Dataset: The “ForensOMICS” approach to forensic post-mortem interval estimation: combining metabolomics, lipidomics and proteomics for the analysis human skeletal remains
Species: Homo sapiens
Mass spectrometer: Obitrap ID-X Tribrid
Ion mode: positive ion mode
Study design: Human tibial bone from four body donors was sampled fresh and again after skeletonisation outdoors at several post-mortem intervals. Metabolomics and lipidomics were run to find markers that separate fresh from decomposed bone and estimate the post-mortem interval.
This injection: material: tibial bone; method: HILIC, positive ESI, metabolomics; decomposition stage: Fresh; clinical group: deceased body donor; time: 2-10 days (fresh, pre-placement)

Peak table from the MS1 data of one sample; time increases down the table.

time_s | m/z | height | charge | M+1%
162 | 244.2260 | 5.7e4 | - | -
162 | 252.1312 | 2.1e5 | - | -
162 | 960.5907 | 1.9e5 | 1 | 45
162 | 428.2478 | 1.7e5 | - | -
162 | 424.2183 | 1.7e5 | - | -
162 | 550.4170 | 1.4e5 | - | -
162 | 309.1545 | 1.2e5 | - | -
162 | 368.7191 | 1.1e5 | - | -
162 | 411.2216 | 1.0e5 | - | -
162 | 477.2297 | 1.0e5 | - | -
162 | 138.0656 | 8.9e4 | - | -
162 | 469.3593 | 8.7e4 | - | -
162 | 377.2325 | 8.3e4 | - | -
162 | 148.0863 | 7.2e4 | - | -
162 | 277.1900 | 6.3e4 | - | -
162 | 800.5574 | 5.8e4 | - | -
162 | 349.1476 | 5.7e4 | - | -
163 | 278.1466 | 1.6e5 | - | -
163 | 412.7451 | 1.4e5 | - | -
163 | 390.7325 | 1.3e5 | 2 | 53
163 | 253.1153 | 7.2e4 | - | -
163 | 660.9837 | 6.9e4 | - | -
163 | 189.0516 | 6.2e4 | - | -
164 | 443.2713 | 3.2e5 | 2 | 42
164 | 824.4821 | 2.5e5 | - | -
164 | 110.0595 | 2.1e5 | - | -
164 | 211.0682 | 1.6e5 | - | -
164 | 182.1896 | 1.5e5 | - | -
164 | 144.0649 | 1.5e5 | - | -
164 | 868.5075 | 1.2e5 | - | -
164 | 172.0597 | 1.0e5 | - | -
164 | 314.2174 | 8.4e4 | - | -
164 | 189.0862 | 8.1e4 | - | -
164 | 162.0656 | 6.7e4 | - | -
164 | 314.2678 | 6.4e4 | - | -
164 | 114.0544 | 6.2e4 | - | -
164 | 144.1741 | 2.7e5 | - | -
164 | 465.2840 | 2.3e5 | 2 | 40
164 | 239.1381 | 1.6e5 | - | -
164 | 198.1270 | 9.4e4 | - | -
164 | 167.1172 | 7.2e4 | - | -
164 | 171.0758 | 6.3e4 | - | -
164 | 211.1432 | 5.6e4 | - | -
165 | 487.2972 | 1.5e5 | 2 | 45
165 | 286.1750 | 1.1e5 | - | -
165 | 155.1537 | 1.1e5 | - | -
165 | 170.9691 | 1.0e5 | - | -
165 | 442.2283 | 7.9e4 | - | -
165 | 353.1810 | 6.3e4 | - | -
166 | 220.0959 | 3.0e5 | - | -
166 | 212.1173 | 2.6e5 | - | -
166 | 349.2475 | 2.0e5 | - | -
166 | 330.1646 | 1.6e5 | - | -
166 | 113.0704 | 8.4e4 | - | -
166 | 231.1329 | 8.3e4 | - | -
166 | 216.1948 | 7.0e4 | - | -
166 | 335.1698 | 6.2e4 | - | -
166 | 154.0492 | 5.6e4 | - | -
166 | 209.0911 | 1.1e5 | - | -
166 | 398.2025 | 1.1e5 | - | -
166 | 355.2581 | 8.8e4 | - | -
166 | 320.1590 | 7.3e4 | - | -
166 | 509.3098 | 6.9e4 | 2 | 72
167 | 199.1069 | 3.5e5 | 1 | 14
167 | 120.0802 | 1.8e5 | - | -
167 | 167.1059 | 1.1e5 | - | -
167 | 272.0995 | 9.8e4 | - | -
167 | 531.3230 | 8.5e4 | - | -
167 | 272.1230 | 8.5e4 | - | -
167 | 200.1022 | 8.4e4 | - | -
167 | 157.0601 | 8.0e4 | - | -
167 | 183.0757 | 7.8e4 | - | -
167 | 923.6345 | 6.5e4 | 2 | 112
167 | 398.2389 | 5.8e4 | - | -
168 | 166.0855 | 2.6e5 | - | -
168 | 471.7941 | 2.1e5 | - | -
168 | 270.1073 | 6.4e4 | - | -
168 | 383.1917 | 5.7e4 | - | -
168 | 357.1758 | 2.9e5 | - | -
168 | 197.0913 | 2.4e5 | - | -
168 | 427.3881 | 2.0e5 | - | -
168 | 171.1121 | 1.7e5 | - | -
168 | 278.1740 | 1.6e5 | - | -
168 | 242.1125 | 1.5e5 | - | -
168 | 341.2787 | 1.5e5 | - | -
168 | 279.1304 | 1.5e5 | - | -
168 | 254.1124 | 1.4e5 | - | -
168 | 416.2128 | 1.4e5 | - | -
168 | 303.2015 | 1.3e5 | - | -
168 | 216.1333 | 1.3e5 | - | -
168 | 216.2313 | 1.2e5 | - | -
168 | 636.4433 | 1.2e5 | - | -
168 | 298.1849 | 1.2e5 | - | -
168 | 178.1331 | 1.2e5 | - | -
168 | 449.6227 | 1.1e5 | 3 | 98
168 | 539.0475 | 1.0e5 | - | -
168 | 324.1535 | 1.0e5 | - | -
168 | 264.0945 | 1.0e5 | - | -
168 | 413.2383 | 1.0e5 | - | -
168 | 394.3515 | 9.9e4 | - | -
168 | 427.2536 | 9.5e4 | - | -
168 | 209.1277 | 9.5e4 | - | -
168 | 583.0730 | 8.7e4 | - | -
168 | 612.5021 | 8.1e4 | - | -
168 | 149.0954 | 7.7e4 | - | -
168 | 496.4190 | 7.5e4 | - | -
168 | 240.1332 | 7.4e4 | - | -
168 | 340.1857 | 7.4e4 | - | -
168 | 157.0965 | 7.3e4 | - | -
168 | 290.2063 | 6.7e4 | - | -
168 | 315.2013 | 6.7e4 | - | -
168 | 655.0769 | 6.5e4 | - | -
168 | 402.2332 | 6.5e4 | - | -
168 | 452.3933 | 6.4e4 | - | -
168 | 435.2200 | 6.4e4 | - | -
168 | 793.0618 | 6.3e4 | - | -
168 | 258.1518 | 6.2e4 | - | -
168 | 365.1805 | 5.9e4 | - | -
168 | 594.9443 | 5.7e4 | - | -
169 | 379.1581 | 1.5e5 | - | -
169 | 181.0964 | 7.5e4 | - | -
169 | 339.1653 | 5.9e4 | - | -
169 | 310.1748 | 8.8e4 | - | -
169 | 226.0112 | 7.7e4 | - | -
169 | 749.0349 | 7.6e4 | - | -
169 | 302.1698 | 6.3e4 | - | -
170 | 473.2980 | 9.6e4 | - | -
170 | 135.0547 | 7.7e4 | - | -
170 | 242.1489 | 2.0e5 | - | -
170 | 494.6518 | 1.9e5 | 3 | 66
170 | 116.0701 | 1.6e5 | - | -
170 | 255.1329 | 9.5e4 | - | -
170 | 458.6228 | 7.8e4 | 3 | 96
170 | 215.1381 | 6.2e4 | - | -
170 | 410.1702 | 5.8e4 | - | -
171 | 464.9667 | 2.1e5 | - | -
171 | 487.9737 | 1.3e5 | 3 | 79
171 | 254.1487 | 1.0e5 | - | -
171 | 151.0495 | 9.5e4 | - | -
171 | 251.1841 | 7.7e4 | - | -
171 | 444.2783 | 7.5e4 | - | -
171 | 309.2259 | 7.4e4 | - | -
171 | 622.4379 | 6.9e4 | - | -
171 | 607.7609 | 6.5e4 | - | -
171 | 122.0361 | 5.7e4 | - | -
172 | 507.2431 | 1.9e5 | - | -
172 | 483.3750 | 1.3e5 | - | -
172 | 721.5046 | 9.6e4 | - | -
172 | 184.0709 | 9.5e4 | - | -
172 | 277.1149 | 7.9e4 | - | -
172 | 341.2423 | 7.9e4 | - | -
172 | 258.1438 | 6.7e4 | - | -
172 | 300.1906 | 6.6e4 | - | -
172 | 733.9338 | 6.3e4 | - | -
172 | 244.1897 | 3.4e5 | - | -
172 | 323.1680 | 3.4e5 | - | -
172 | 284.1593 | 3.4e5 | - | -
172 | 250.1152 | 2.5e5 | - | -
172 | 210.1228 | 2.2e5 | - | -
172 | 578.4116 | 1.1e5 | - | -
172 | 447.2224 | 1.1e5 | - | -
172 | 369.1761 | 9.8e4 | - | -
172 | 369.2124 | 9.4e4 | - | -
172 | 138.0543 | 7.7e4 | - | -
172 | 638.9705 | 7.5e4 | - | -
172 | 700.5542 | 7.3e4 | - | -
172 | 280.1265 | 7.3e4 | - | -
172 | 238.0789 | 6.9e4 | - | -
172 | 456.2431 | 6.7e4 | - | -
172 | 843.5801 | 6.7e4 | - | -
172 | 372.2232 | 6.6e4 | - | -
172 | 517.3244 | 6.3e4 | - | -
172 | 359.2390 | 5.6e4 | - | -
173 | 216.0870 | 2.2e5 | - | -
173 | 219.1734 | 1.6e5 | - | -
173 | 466.2912 | 1.6e5 | - | -
173 | 301.1857 | 1.6e5 | - | -
173 | 198.1228 | 1.5e5 | - | -
173 | 288.2158 | 1.2e5 | - | -
173 | 502.6487 | 1.1e5 | - | -
173 | 224.1384 | 1.1e5 | - | -
173 | 224.1001 | 9.3e4 | - | -
173 | 858.5992 | 7.4e4 | - | -
173 | 800.5573 | 7.3e4 | - | -
173 | 338.1677 | 7.3e4 | - | -
173 | 149.0702 | 7.2e4 | - | -
173 | 593.0865 | 7.1e4 | - | -
173 | 342.2116 | 7.0e4 | - | -
173 | 214.1176 | 6.7e4 | - | -
173 | 202.1178 | 6.4e4 | - | -
173 | 468.3877 | 6.3e4 | - | -
173 | 412.2179 | 5.9e4 | - | -
173 | 225.1336 | 1.1e5 | - | -
173 | 208.1072 | 6.8e4 | - | -
173 | 162.0655 | 6.4e4 | - | -
173 | 311.1024 | 5.9e4 | - | -
174 | 174.1117 | 3.5e5 | - | -
174 | 184.1072 | 2.2e5 | - | -
174 | 172.0961 | 1.9e5 | - | -
174 | 114.0908 | 1.5e5 | - | -
